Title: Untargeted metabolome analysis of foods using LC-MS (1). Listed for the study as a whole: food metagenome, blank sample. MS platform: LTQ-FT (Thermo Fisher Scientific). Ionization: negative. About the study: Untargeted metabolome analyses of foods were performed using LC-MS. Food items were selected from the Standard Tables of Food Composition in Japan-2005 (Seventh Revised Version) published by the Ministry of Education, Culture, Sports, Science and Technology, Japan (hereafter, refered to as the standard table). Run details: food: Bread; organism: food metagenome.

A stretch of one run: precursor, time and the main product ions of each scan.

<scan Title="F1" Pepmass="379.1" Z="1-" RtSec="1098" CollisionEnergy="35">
<productMz>142.9 161.0 162.0 162.9 179.0 180.1 221.0 262.8 280.9 281.7 311.0 341.1 342.1 343.2</productMz>
<I>8 100 7 6 39 4 6 15 25 8 6 53 9 8</I>
</scan>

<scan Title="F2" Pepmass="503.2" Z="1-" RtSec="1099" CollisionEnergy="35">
<productMz>161.0 179.1 221.0 233.0 281.0 305.1 323.1 337.1 340.7 341.4 383.4 385.3 396.9 411.1 413.2 431.1 442.9 444.9 456.7</productMz>
<I>17 57 38 6 9 17 100 5 57 19 9 13 11 6 20 7 16 5 41</I>
</scan>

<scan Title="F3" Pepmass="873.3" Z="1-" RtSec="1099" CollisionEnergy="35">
<productMz>756.3 814.7 827.5 856.0</productMz>
<I>34 48 33 100</I>
</scan>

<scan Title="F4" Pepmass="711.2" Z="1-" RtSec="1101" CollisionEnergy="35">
<productMz>340.7 369.0 383.2 425.0 502.5 503.2 545.3 604.8 664.8 665.4</productMz>
<I>5 12 13 6 8 5 14 9 37 100</I>
</scan>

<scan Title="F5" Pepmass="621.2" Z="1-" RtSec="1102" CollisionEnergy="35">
<productMz>179.2 279.0 281.0 341.0 383.3 393.1 413.0 424.6 425.2 443.0 502.5 503.3 544.8 575.2 583.2</productMz>
<I>11 65 43 100 49 14 7 15 15 21 17 62 15 13 5</I>
</scan>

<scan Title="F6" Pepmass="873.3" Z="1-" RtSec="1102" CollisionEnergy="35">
<productMz>530.8 540.9 573.2 657.1 826.8 836.7</productMz>
<I>13 41 34 14 26 100</I>
</scan>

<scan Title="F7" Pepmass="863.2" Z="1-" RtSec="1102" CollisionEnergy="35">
<productMz>442.9 503.1 545.3 587.1 665.0 707.3 749.1 766.9 827.2</productMz>
<I>6 6 6 10 28 7 7 6 100</I>
</scan>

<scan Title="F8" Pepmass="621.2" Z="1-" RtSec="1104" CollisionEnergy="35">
<productMz>221.2 235.0 261.1 279.1 281.0 287.2 341.1 377.6 383.1 412.8 425.2 437.4 442.6 443.3 484.9 502.7 503.3 525.0 528.1 531.4 553.0 575.1 577.1 601.2 603.1</productMz>
<I>5 6 7 62 23 13 88 7 11 7 40 10 11 14 9 18 100 4 12 7 6 48 7 5 18</I>
</scan>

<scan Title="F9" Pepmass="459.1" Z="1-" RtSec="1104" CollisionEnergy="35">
<productMz>161.2 221.0 248.2 314.8 317.0 320.9 336.2 338.2 341.1 352.8 359.0 368.9 403.1 411.3 431.1 439.0</productMz>
<I>45 42 27 30 63 33 30 48 73 62 21 51 48 62 59 100</I>
</scan>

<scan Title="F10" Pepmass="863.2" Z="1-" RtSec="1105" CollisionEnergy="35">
<productMz>341.0 503.1 545.3 587.2 664.9 707.4 749.1 766.9 827.2</productMz>
<I>4 9 12 4 25 12 5 6 100</I>
</scan>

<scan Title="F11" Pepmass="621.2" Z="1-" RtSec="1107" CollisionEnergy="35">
<productMz>249.7 252.1 279.2 311.2 340.9 383.2 412.6 425.0 503.1 547.1 574.7 577.5</productMz>
<I>6 9 26 6 61 37 17 15 100 8 23 13</I>
</scan>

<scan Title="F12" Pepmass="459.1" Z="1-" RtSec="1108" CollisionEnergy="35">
<productMz>178.9 219.2 279.1 295.1 297.1 305.0 353.0 369.1 412.7 422.9 429.2</productMz>
<I>56 30 52 30 25 26 22 100 64 32 25</I>
</scan>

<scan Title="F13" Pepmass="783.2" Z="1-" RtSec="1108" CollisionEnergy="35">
<productMz>341.1 383.3 425.1 442.9 502.9 545.3 574.9 587.1 605.2 665.2 727.5</productMz>
<I>22 6 15 21 39 14 5 17 12 100 5</I>
</scan>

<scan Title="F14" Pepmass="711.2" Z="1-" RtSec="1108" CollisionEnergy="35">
<productMz>341.8 398.9 444.2 561.9 588.6 605.9 665.3 666.3</productMz>
<I>6 7 7 11 4 4 37 100</I>
</scan>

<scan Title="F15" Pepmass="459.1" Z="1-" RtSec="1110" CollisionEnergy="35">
<productMz>160.7 279.3 299.2 326.3 339.3 341.0 346.9 351.0 361.0 369.4 371.7 373.2 387.5 390.8 412.2 412.8 423.1</productMz>
<I>38 17 17 42 16 39 54 31 32 100 17 13 40 22 63 25 82</I>
</scan>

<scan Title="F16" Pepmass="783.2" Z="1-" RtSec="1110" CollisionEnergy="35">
<productMz>340.9 382.8 425.1 442.9 502.8 545.3 587.2 605.2 665.1</productMz>
<I>18 6 9 13 18 10 23 6 100</I>
</scan>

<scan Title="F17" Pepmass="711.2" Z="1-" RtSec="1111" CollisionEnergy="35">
<productMz>369.9 383.2 444.0 606.1 643.9 654.8 665.1 666.3 676.2</productMz>
<I>19 15 11 4 8 9 31 100 6</I>
</scan>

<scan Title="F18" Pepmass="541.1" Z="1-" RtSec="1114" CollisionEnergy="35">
<productMz>161.0 179.0 199.0 221.1 262.8 341.1 342.0 383.2 384.1 425.0 426.2 443.1 503.2 504.2 505.3</productMz>
<I>16 9 5 10 5 18 8 19 8 29 5 11 100 39 30</I>
</scan>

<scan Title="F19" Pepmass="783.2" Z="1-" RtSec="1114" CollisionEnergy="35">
<productMz>233.0 340.9 383.2 425.0 440.9 442.9 503.0 545.3 587.3 605.0 665.1</productMz>
<I>5 37 8 23 5 15 38 15 26 36 100</I>
</scan>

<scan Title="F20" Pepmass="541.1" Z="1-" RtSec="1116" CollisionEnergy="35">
<productMz>161.0 162.0 179.1 198.8 221.0 340.9 341.7 383.3 425.0 425.9 443.0 503.2 504.2 505.2</productMz>
<I>24 5 9 12 4 23 8 29 26 10 7 100 42 27</I>
</scan>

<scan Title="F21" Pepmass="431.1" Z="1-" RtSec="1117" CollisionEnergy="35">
<productMz>161.0 179.0 262.7 280.8 311.0 322.9 340.5 341.1 371.1 385.0 395.0</productMz>
<I>97 42 4 31 25 7 19 100 12 9 5</I>
</scan>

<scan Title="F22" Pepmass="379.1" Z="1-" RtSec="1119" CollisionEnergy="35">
<productMz>143.0 161.0 162.0 163.1 179.0 221.1 262.6 280.7 289.0 341.1 342.0 343.2</productMz>
<I>8 100 13 5 57 8 7 29 4 36 9 9</I>
</scan>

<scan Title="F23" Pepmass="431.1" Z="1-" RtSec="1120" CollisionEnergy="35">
<productMz>143.0 161.0 179.0 250.9 263.1 280.9 340.5 341.2</productMz>
<I>4 90 29 5 5 19 11 100</I>
</scan>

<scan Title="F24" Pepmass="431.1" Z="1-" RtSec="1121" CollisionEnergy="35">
<productMz>161.1 179.0 221.1 250.8 262.7 280.8 311.2 323.1 340.4 341.2</productMz>
<I>100 34 4 7 8 25 5 4 7 95</I>
</scan>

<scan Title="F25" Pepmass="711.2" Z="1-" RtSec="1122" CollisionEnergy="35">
<productMz>563.3 665.2</productMz>
<I>4 100</I>
</scan>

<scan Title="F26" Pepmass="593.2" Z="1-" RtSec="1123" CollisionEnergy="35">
<productMz>251.2 341.0 383.4 425.0 442.8 443.5 503.1</productMz>
<I>7 22 5 10 8 5 100</I>
</scan>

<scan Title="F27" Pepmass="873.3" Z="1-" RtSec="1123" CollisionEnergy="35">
<productMz>325.1 478.2 500.8 548.0 577.1 591.0 662.9 665.2 696.7 739.4 752.9 783.1 813.4</productMz>
<I>71 21 7 97 15 29 28 21 18 16 9 27 100</I>
</scan>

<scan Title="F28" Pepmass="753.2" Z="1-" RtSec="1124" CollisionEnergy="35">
<productMz>463.1 473.1 513.4 527.4 585.2 591.2 605.1 623.3 626.0 632.1 693.6 695.2 716.4 717.2 723.4</productMz>
<I>14 52 18 9 28 20 77 18 100 58 13 38 12 22 32</I>
</scan>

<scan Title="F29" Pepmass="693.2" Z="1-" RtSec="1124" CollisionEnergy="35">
<productMz>207.1 211.1 221.0 245.1 279.1 323.1 345.0 350.2 351.3 359.0 362.1 369.3 383.3 387.9 391.9 441.1 443.6 447.0 449.0 502.1 503.3 506.4 513.2 524.9 526.1 530.7 531.3 544.4 545.2 563.5 591.6 602.7 647.2 650.3 657.3 675.0</productMz>
<I>6 8 12 7 5 21 5 10 15 7 11 99 4 5 6 15 5 13 9 8 6 8 100 5 6 25 52 14 30 15 7 7 18 10 5 21</I>
</scan>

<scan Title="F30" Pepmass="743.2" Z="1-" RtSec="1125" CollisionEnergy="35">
<productMz>341.1 383.1 425.0 443.1 467.2 485.0 502.4 503.2 544.9 587.3 605.2 629.3 647.1 707.1</productMz>
<I>4 10 15 12 9 18 4 5 22 39 9 31 100 75</I>
</scan>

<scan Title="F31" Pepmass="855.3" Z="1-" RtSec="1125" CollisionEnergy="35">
<productMz>309.1 323.2 350.2 369.2 383.1 426.2 484.1 485.4 513.2 515.5 528.9 531.3 537.4 545.0 567.8 603.3 606.0 629.4 663.2 675.2 693.3 707.2 764.0 811.5 825.5</productMz>
<I>7 8 7 6 19 9 8 8 18 13 5 49 6 7 6 6 5 9 7 100 76 22 6 7 11</I>
</scan>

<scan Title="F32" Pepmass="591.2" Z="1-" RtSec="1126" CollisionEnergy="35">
<productMz>221.1 307.9 321.2 345.2 346.3 347.0 363.2 369.2 400.9 442.3 455.2 485.1 487.8 501.3 502.8 530.1 545.1 546.3 547.2 555.4 572.9</productMz>
<I>5 5 10 4 5 5 13 9 8 9 6 11 7 22 6 5 100 10 5 5 10</I>
</scan>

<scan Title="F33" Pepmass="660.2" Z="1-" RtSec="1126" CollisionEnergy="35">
<productMz>531.3</productMz>
<I>100</I>
</scan>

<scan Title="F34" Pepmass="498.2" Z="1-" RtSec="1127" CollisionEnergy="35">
<productMz>169.1 254.2 328.4 350.1 368.0 369.2 454.2 480.4</productMz>
<I>7 10 4 5 7 100 7 7</I>
</scan>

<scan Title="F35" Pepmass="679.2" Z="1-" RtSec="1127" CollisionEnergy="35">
<productMz>282.1 308.3 335.7 336.6 341.1 344.1 350.0 381.4 383.0 407.1 425.2 441.1 443.0 446.0 466.8 479.2 485.0 488.3 489.1 500.8 503.0 516.1 517.4 531.3 545.0 548.4 549.4 561.0 605.0 618.3 634.4 636.3 648.5 649.2 661.4 662.0</productMz>
<I>15 20 13 26 39 14 18 12 37 26 66 23 43 16 21 27 83 13 11 20 22 22 24 82 100 33 19 16 22 12 14 20 12 13 71 12</I>
</scan>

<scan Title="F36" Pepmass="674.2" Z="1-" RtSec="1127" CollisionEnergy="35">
<productMz>304.9 323.0 341.1 383.1 425.2 443.0 467.2 485.0 545.2 584.1 586.0 656.2</productMz>
<I>5 7 31 15 81 15 46 100 91 6 7 9</I>
</scan>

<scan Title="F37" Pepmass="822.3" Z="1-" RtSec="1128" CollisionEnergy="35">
<productMz>693.3</productMz>
<I>100</I>
</scan>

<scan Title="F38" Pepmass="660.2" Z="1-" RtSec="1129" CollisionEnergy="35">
<productMz>531.2</productMz>
<I>100</I>
</scan>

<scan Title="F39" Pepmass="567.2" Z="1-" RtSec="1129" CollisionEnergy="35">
<productMz>531.3</productMz>
<I>100</I>
</scan>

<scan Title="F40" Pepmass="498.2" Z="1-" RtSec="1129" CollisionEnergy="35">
<productMz>200.0 254.1 279.1 333.3 336.1 354.1 369.2 408.1 434.2</productMz>
<I>9 4 4 5 9 7 100 6 7</I>
</scan>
